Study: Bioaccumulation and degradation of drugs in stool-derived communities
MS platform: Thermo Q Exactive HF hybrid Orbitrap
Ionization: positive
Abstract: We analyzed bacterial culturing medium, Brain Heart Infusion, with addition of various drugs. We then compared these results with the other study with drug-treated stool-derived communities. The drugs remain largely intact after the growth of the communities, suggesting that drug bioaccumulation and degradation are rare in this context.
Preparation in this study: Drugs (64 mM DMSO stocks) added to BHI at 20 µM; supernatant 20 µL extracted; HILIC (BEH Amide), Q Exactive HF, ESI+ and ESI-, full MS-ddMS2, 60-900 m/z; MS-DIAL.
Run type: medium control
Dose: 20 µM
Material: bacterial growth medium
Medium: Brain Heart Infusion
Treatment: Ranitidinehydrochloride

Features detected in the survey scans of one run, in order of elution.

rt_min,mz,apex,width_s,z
3.53,88.112,6.2e5,7,-
3.56,60.045,1.5e6,3,-
3.57,100.076,1.2e6,5,-
3.57,86.060,8.4e5,7,-
3.61,61.040,1.1e6,3,-
3.62,72.081,2.0e6,3,-
3.62,537.535,5.2e5,8,1
3.63,88.112,7.3e5,7,-
3.65,116.071,1.7e6,8,-
3.67,86.060,7.1e5,6,1
3.69,72.081,1.8e6,2,-
3.69,132.105,3.8e5,3,-
3.71,61.040,1.2e6,4,-
3.73,235.119,4.1e5,2,-
3.73,72.081,2.1e6,5,-
3.76,116.071,1.5e6,2,-
3.76,214.085,4.4e5,3,-
3.77,84.081,9.1e5,14,-
3.78,60.045,2.1e6,5,-
3.78,72.081,1.9e6,2,-
3.78,61.040,1.2e6,2,-
